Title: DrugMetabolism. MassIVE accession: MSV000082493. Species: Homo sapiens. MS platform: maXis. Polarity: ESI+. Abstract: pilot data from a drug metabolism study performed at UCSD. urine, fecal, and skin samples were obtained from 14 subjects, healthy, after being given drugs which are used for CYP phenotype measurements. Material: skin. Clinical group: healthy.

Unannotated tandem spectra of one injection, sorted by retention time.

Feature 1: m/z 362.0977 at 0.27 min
85.022 93;
97.025 81;
145.046 276;
146.049 113;
163.057 357;
164.076 56;
185.040 428;
191.036 102;
192.052 165;
200.043 233;
203.051 999;
219.019 48;
261.031 68;
263.061 92;
272.066 216;
273.036 49;
281.071 370;
362.098 165

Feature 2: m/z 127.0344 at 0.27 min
83.006 59;
98.977 45;
99.039 342;
102.962 61;
107.013 59;
108.040 223;
109.022 207;
111.020 61;
116.993 47;
127.034 999

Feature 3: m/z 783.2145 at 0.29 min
85.023 131;
127.036 118;
145.042 243;
163.057 311;
225.013 118;
261.036 999;
279.047 468;
280.045 90;
280.069 105;
325.108 389;
343.120 97;
362.098 103;
365.100 110;
434.120 99;
441.095 133;
443.124 185;
444.115 90;
622.018 90

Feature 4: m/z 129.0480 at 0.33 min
84.039 301;
85.017 26;
100.041 43;
111.038 16;
112.066 15;
112.082 27;
112.094 28;
129.049 999

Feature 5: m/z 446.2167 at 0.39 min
86.091 87;
127.036 61;
132.098 999;
133.105 154;
149.056 87;
150.052 59;
152.048 59;
165.051 68;
182.085 150;
218.005 59;
231.113 61;
233.082 72;
267.081 57;
286.091 110;
314.985 61;
331.035 68;
385.035 87;
386.037 70

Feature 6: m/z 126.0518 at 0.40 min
81.027 51;
84.045 36;
84.953 37;
91.016 114;
110.032 45;
111.025 47;
126.051 999

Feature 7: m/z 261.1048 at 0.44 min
142.948 468;
147.095 382;
149.050 999;
156.067 574;
165.052 659;
171.072 723;
198.062 510;
201.071 382;
209.149 510;
216.982 531;
229.060 531;
243.087 553;
244.109 361;
259.109 744

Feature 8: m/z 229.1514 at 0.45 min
106.032 59;
114.085 62;
129.999 75;
142.074 59;
143.105 82;
149.056 239;
150.061 88;
153.956 59;
158.058 118;
159.965 59;
161.023 102;
184.060 170;
192.055 85;
193.132 72;
207.025 65;
213.015 65;
217.022 85;
229.151 999

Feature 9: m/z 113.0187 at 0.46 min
113.020 999;
113.057 81

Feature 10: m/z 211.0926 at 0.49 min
105.029 555;
125.995 57;
126.047 64;
149.056 999;
150.062 165;
151.089 69;
151.112 44;
153.086 47;
161.025 79;
164.045 62;
168.951 69;
178.062 72;
192.933 54;
211.096 111

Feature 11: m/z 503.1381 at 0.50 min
157.004 84;
177.016 84;
190.084 87;
197.075 130;
201.064 90;
216.951 80;
273.017 94;
301.099 114;
303.091 80;
306.034 87;
336.943 100;
341.102 174;
342.088 80;
373.038 87;
386.957 134;
387.102 117;
445.099 84;
503.138 999

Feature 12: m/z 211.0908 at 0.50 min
87.037 47;
91.033 60;
102.964 58;
105.029 307;
123.038 56;
126.052 97;
133.082 49;
135.031 58;
137.055 62;
149.056 999;
150.059 196;
151.070 76;
151.092 51;
153.048 47;
188.988 60;
194.034 45;
209.042 89;
211.089 140

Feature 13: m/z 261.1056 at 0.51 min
86.094 122;
101.051 79;
149.012 60;
153.046 67;
184.043 98;
192.984 38;
198.991 60;
199.060 60;
206.819 53;
206.992 65;
213.076 46;
227.092 57;
230.077 93;
231.979 46;
236.986 41;
243.049 48;
259.078 65;
261.109 999

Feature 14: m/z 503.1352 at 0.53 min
153.061 59;
158.050 54;
175.057 52;
220.022 52;
263.988 57;
275.988 75;
288.997 54;
291.221 64;
297.255 73;
325.086 84;
329.082 54;
341.086 272;
341.123 54;
358.919 57;
397.002 61;
414.049 57;
453.151 77;
503.137 999

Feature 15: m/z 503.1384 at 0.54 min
114.059 57;
117.050 63;
155.000 50;
261.097 71;
285.028 55;
318.069 52;
325.089 65;
327.018 55;
332.987 57;
335.031 52;
341.088 246;
343.082 52;
378.059 67;
385.016 63;
403.990 57;
452.491 63;
482.992 52;
503.140 999

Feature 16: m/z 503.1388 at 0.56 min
91.034 63;
160.112 42;
163.048 38;
176.105 38;
186.042 44;
199.099 44;
233.075 37;
257.093 37;
261.109 47;
284.110 41;
313.980 54;
315.042 37;
321.007 44;
325.084 63;
341.078 237;
359.948 41;
382.953 42;
503.136 999

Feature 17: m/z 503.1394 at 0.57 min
189.075 47;
206.043 47;
223.023 59;
233.074 51;
268.078 45;
299.055 45;
324.009 47;
335.003 45;
340.077 70;
341.081 256;
352.215 45;
365.108 73;
386.004 56;
417.021 42;
425.071 51;
455.782 75;
501.147 42;
503.138 999

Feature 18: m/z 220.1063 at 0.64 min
95.053 92;
132.071 95;
133.082 60;
134.962 73;
136.929 73;
154.939 62;
155.071 111;
161.957 65;
174.987 71;
176.115 999;
177.117 147;
185.017 57;
190.948 185;
191.065 65;
196.047 57;
213.965 79;
215.968 62;
220.103 206

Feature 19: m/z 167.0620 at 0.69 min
84.955 167;
118.995 62;
120.076 999;
121.079 96;
122.084 45;
125.980 60;
131.043 96;
134.036 55;
143.978 62;
145.012 60;
147.018 72;
149.059 55;
167.064 404

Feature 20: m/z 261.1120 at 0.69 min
98.025 70;
128.986 55;
177.946 52;
182.047 70;
191.027 55;
197.075 73;
203.090 67;
206.004 87;
225.170 96;
227.066 52;
244.963 84;
258.981 73;
261.110 999

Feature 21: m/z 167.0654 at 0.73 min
84.954 138;
105.028 65;
109.015 70;
120.079 182;
120.974 42;
134.979 57;
141.043 52;
143.038 117;
143.995 270;
161.986 67;
162.019 60;
167.065 999

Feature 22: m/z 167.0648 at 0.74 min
81.027 49;
84.954 167;
105.027 93;
106.030 55;
124.071 40;
125.988 47;
137.012 61;
138.984 51;
141.016 40;
143.992 176;
144.995 63;
146.056 76;
167.065 999

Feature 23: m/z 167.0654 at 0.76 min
84.954 130;
105.032 130;
120.076 81;
125.054 31;
125.979 41;
127.071 33;
141.057 35;
167.064 999

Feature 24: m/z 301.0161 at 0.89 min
143.110 74;
157.080 76;
162.068 61;
163.072 100;
167.029 76;
169.085 74;
185.082 124;
186.087 374;
192.025 79;
202.107 69;
206.030 69;
221.057 999;
222.062 224;
223.061 166;
254.878 74;
254.959 82;
270.985 76;
282.091 76

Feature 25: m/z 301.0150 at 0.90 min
169.024 41;
185.082 99;
186.089 186;
218.056 42;
221.057 999;
222.062 158;
223.055 97;
248.015 42;
301.013 77

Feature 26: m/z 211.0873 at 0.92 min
85.097 44;
98.982 69;
105.029 351;
147.047 42;
149.058 999;
151.151 58;
152.042 58;
165.104 42;
167.064 76;
183.038 58;
185.939 48;
195.119 95;
201.035 74

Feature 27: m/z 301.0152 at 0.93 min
157.079 67;
183.061 41;
185.083 77;
186.088 280;
204.029 52;
221.058 999;
222.064 118;
223.054 140;
224.064 41;
264.063 50;
301.016 109

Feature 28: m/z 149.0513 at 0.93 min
105.030 999;
120.043 285;
131.999 297

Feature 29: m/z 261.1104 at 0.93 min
121.063 69;
135.005 118;
149.017 82;
190.137 65;
197.136 134;
203.040 59;
214.928 62;
227.092 82;
229.030 69;
230.138 69;
243.101 69;
261.109 999

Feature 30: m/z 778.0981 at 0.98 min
129.048 51;
157.080 999;
158.057 51;
158.082 162;
340.825 47;
524.005 55;
536.844 47;
539.834 45;
622.013 74;
643.999 127;
669.768 53;
776.156 47

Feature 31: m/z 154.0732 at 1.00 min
97.057 110;
98.991 60;
105.930 74;
109.096 84;
114.039 170;
124.998 80;
125.053 114;
131.032 63;
131.970 90;
132.038 60;
135.034 87;
154.069 999

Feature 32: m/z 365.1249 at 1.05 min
151.088 278;
157.085 493;
164.918 316;
181.076 304;
182.071 240;
207.033 253;
231.094 316;
233.072 999;
258.059 304;
261.069 240;
271.039 278;
287.056 329;
289.018 228;
294.978 253;
303.153 392;
337.941 278;
346.236 253;
347.124 329

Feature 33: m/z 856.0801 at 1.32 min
233.014 60;
233.074 209;
235.056 999;
236.059 49;
239.084 55;
337.109 90;
372.934 55;
618.336 51;
619.948 60;
644.011 241;
644.991 75;
645.025 62;
645.899 62;
656.520 58;
657.000 55;
699.732 58;
740.917 51;
749.160 49

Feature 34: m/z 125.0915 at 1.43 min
79.046 82;
83.043 45;
84.955 109;
102.954 58;
107.080 181;
115.999 56;
125.091 999

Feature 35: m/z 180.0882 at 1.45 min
125.097 154;
139.961 68;
143.104 83;
151.065 86;
161.048 62;
162.076 259;
168.086 83;
168.147 92;
168.973 74;
171.082 999;
173.049 62;
180.088 506

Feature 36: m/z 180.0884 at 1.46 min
85.060 62;
118.043 79;
121.059 59;
124.084 64;
143.102 94;
144.061 124;
157.056 89;
162.077 134;
168.087 153;
171.056 47;
171.082 999;
176.139 69;
180.089 596

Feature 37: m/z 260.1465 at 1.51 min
143.104 486;
144.110 146;
157.011 115;
160.945 88;
171.084 442;
172.086 97;
173.079 146;
180.087 999;
181.086 119;
183.058 97;
189.022 141;
199.065 128;
216.070 102;
231.084 97;
232.083 97;
241.038 93;
242.019 115;
243.030 106

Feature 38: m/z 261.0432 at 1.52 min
125.088 158;
132.054 133;
143.104 783;
145.113 166;
171.083 999;
172.947 166;
179.064 191;
180.010 158;
180.090 533;
199.042 191;
208.084 316;
221.047 233;
231.950 208;
243.035 166;
243.139 191;
247.003 191;
255.048 208

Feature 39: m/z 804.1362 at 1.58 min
183.098 999;
184.099 195;
201.075 49;
337.088 41;
436.921 43;
551.818 45;
560.485 43;
562.894 63;
568.447 59;
599.006 51;
644.009 157;
645.020 43;
645.564 43;
649.501 49;
740.591 41

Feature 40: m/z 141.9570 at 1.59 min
81.071 376;
83.047 247;
83.080 905;
88.927 353;
90.940 611;
97.106 270;
99.073 259;
100.930 212;
107.083 999;
109.035 259;
113.956 599;
118.042 470;
122.987 282;
123.074 353;
125.094 976;
127.050 564;
131.964 247;
141.955 247

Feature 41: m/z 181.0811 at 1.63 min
108.952 43;
113.959 40;
123.035 58;
125.055 45;
131.964 60;
133.005 110;
139.959 95;
141.956 200;
145.095 48;
147.029 75;
157.057 90;
158.971 45;
159.969 233;
162.980 110;
177.979 95;
181.079 999

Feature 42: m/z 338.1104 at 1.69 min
158.909 20;
177.096 20;
181.043 21;
181.081 339;
183.095 38;
212.968 24;
222.112 21;
225.031 20;
233.077 28;
242.974 31;
264.070 21;
295.088 24;
301.371 30;
311.025 39;
311.906 29;
324.146 29;
335.229 23;
338.108 999

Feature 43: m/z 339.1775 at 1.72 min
181.082 282;
337.104 999

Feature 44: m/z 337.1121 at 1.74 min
149.054 41;
181.081 999;
183.103 62;
203.018 58;
220.110 41;
230.998 60;
243.022 87;
255.997 62;
261.031 56;
296.860 50;
310.923 54;
335.395 48

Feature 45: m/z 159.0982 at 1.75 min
81.061 73;
95.079 62;
97.056 130;
98.059 78;
106.984 60;
113.090 62;
116.974 42;
123.075 156;
124.995 86;
125.020 94;
134.984 49;
141.089 999;
142.089 169;
143.065 94;
159.098 135

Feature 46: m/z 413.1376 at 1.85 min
149.056 99;
171.107 76;
201.019 63;
209.110 59;
216.976 56;
218.152 59;
281.130 63;
284.883 66;
322.062 63;
331.210 79;
331.956 63;
336.083 135;
337.101 92;
339.001 73;
343.843 59;
351.980 63;
352.957 76;
413.140 999

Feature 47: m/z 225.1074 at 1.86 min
83.045 61;
106.029 67;
111.077 86;
127.070 90;
143.966 125;
149.054 83;
151.108 58;
167.093 106;
177.955 218;
183.985 70;
190.956 51;
203.055 106;
204.961 58;
207.105 70;
223.082 58;
225.108 999

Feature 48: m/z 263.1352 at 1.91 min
139.032 147;
139.053 98;
167.103 80;
184.955 102;
185.010 84;
200.032 84;
216.080 129;
261.131 999

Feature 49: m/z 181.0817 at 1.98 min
121.061 50;
133.024 50;
135.072 91;
137.055 91;
141.956 136;
153.049 59;
153.083 59;
157.968 94;
159.963 144;
177.982 115;
178.986 71;
181.081 999

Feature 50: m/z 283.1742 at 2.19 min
89.054 482;
107.068 140;
131.067 70;
133.081 636;
137.055 82;
155.067 84;
169.069 82;
177.111 239;
181.051 65;
193.031 73;
195.118 101;
239.153 68;
242.077 82;
253.087 70;
265.151 136;
267.161 82;
281.129 75;
283.170 999

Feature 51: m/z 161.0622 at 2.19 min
97.060 59;
126.038 96;
131.969 55;
132.942 59;
138.037 41;
139.048 197;
146.035 76;
148.048 84;
149.055 72;
151.949 39;
159.054 70;
161.060 999

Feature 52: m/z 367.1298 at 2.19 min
137.061 68;
187.129 46;
199.113 42;
217.041 43;
251.051 54;
255.061 40;
305.057 57;
321.123 186;
322.130 101;
324.201 114;
333.130 40;
347.163 118;
365.138 999;
365.178 591;
367.134 176

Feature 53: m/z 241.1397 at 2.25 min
81.059 51;
113.057 89;
121.096 92;
133.089 68;
143.095 54;
147.117 65;
164.077 80;
165.123 62;
167.102 62;
177.089 65;
183.064 65;
185.075 62;
194.083 51;
202.021 86;
207.096 51;
223.107 128;
224.139 54;
241.139 999

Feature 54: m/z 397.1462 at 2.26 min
139.037 97;
185.079 54;
197.115 102;
209.075 84;
224.025 102;
235.094 72;
259.074 57;
281.131 61;
299.085 68;
301.128 66;
319.016 66;
319.183 54;
336.030 57;
351.322 63;
379.128 66;
387.141 59;
395.161 143;
397.145 999

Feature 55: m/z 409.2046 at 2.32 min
201.125 21;
210.087 18;
213.075 30;
220.093 18;
223.090 20;
234.109 18;
249.108 28;
277.097 18;
288.172 19;
309.018 18;
316.095 27;
391.193 185;
392.192 29;
392.219 22;
407.129 30;
407.165 18;
407.193 63;
409.205 999

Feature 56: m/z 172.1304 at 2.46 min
109.094 97;
111.074 70;
125.092 49;
126.094 41;
140.000 60;
142.060 64;
148.938 60;
153.087 86;
154.075 47;
154.120 774;
155.105 43;
155.124 47;
161.063 66;
172.130 999

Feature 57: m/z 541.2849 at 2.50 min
151.035 126;
181.047 213;
182.046 47;
249.118 108;
265.138 46;
267.157 111;
283.148 212;
284.155 60;
295.110 43;
295.151 49;
297.161 54;
313.085 66;
337.118 78;
343.097 42;
497.221 58;
523.271 115;
539.185 151;
541.283 999

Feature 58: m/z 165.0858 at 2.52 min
98.981 59;
105.029 42;
107.042 59;
116.992 54;
132.052 180;
154.053 49;
165.085 999

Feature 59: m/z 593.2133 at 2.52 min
137.056 999;
177.110 252;
233.144 116;
279.122 197;
285.100 113;
293.145 131;
303.126 111;
309.135 168;
321.139 128;
329.105 200;
337.108 234;
351.152 146;
365.127 232;
439.130 163;
469.162 113;
575.191 116;
591.200 197;
591.259 202

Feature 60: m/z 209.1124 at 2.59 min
85.017 36;
119.081 32;
123.075 46;
131.083 38;
133.095 72;
149.055 162;
151.077 32;
151.111 77;
153.087 85;
177.053 38;
187.058 44;
191.106 37;
191.145 99;
192.145 28;
193.081 39;
193.116 43;
207.094 47;
209.114 999
